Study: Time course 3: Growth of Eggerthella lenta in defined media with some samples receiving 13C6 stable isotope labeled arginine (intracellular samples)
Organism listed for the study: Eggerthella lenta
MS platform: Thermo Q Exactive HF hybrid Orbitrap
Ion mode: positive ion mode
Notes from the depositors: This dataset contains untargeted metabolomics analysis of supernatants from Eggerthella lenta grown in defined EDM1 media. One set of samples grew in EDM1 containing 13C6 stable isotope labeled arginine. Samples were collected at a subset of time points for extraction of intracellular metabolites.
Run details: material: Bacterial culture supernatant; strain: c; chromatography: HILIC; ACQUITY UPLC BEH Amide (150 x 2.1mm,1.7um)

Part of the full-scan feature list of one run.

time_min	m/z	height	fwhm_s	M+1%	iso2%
3.65	253.1915	1.7e5	7	-	-
3.65	142.0039	1.7e5	15	-	-
3.65	183.9848	1.1e5	20	-	-
3.65	96.9610	9.9e4	6	-	-
3.65	223.0543	4.9e4	76	-	-
3.65	145.0973	4.8e4	41	-	-
3.65	193.1696	4.8e4	22	-	-
3.65	434.8218	3.9e4	9	-	-
3.67	316.2122	5.2e4	7	-	-
3.67	97.9652	4.5e4	4	-	-
3.67	238.2274	4.2e4	9	-	-
3.67	141.9894	7.2e4	13	-	-
3.67	106.0499	3.9e4	37	-	-
3.69	214.0536	6.2e4	10	-	-
3.69	98.0137	4.1e4	8	-	-
3.70	141.9525	1.7e5	26	-	-
3.70	182.9757	1.5e5	13	-	-
3.70	196.1835	1.0e5	56	-	-
3.70	182.9976	7.4e4	6	-	-
3.70	110.5219	6.5e4	8	-	-
3.70	214.1229	6.5e4	7	-	-
3.70	400.8221	5.8e4	13	-	-
3.70	109.0225	4.5e4	6	-	-
3.71	214.1483	3.1e5	16	-	-
3.71	74.0940	1.1e5	4	-	-
3.71	214.1289	5.0e4	3	-	-
3.72	99.0133	5.8e4	5	-	-
3.73	144.9625	4.9e4	5	-	-
3.75	98.5121	6.9e5	8	-	-
3.75	72.0809	6.7e5	16	-	-
3.75	214.1157	1.5e5	5	-	-
3.75	214.0601	1.0e5	9	-	-
3.75	197.1679	8.3e4	15	-	-
3.75	141.9999	4.2e4	58	-	-
3.75	77.0390	5.7e5	14	-	-
3.75	318.8862	1.0e5	21	-	-
3.75	115.9642	8.8e4	38	-	-
3.75	198.1959	8.6e4	42	-	-
3.75	184.9895	7.8e4	7	-	-
3.75	140.9667	5.4e4	9	-	-
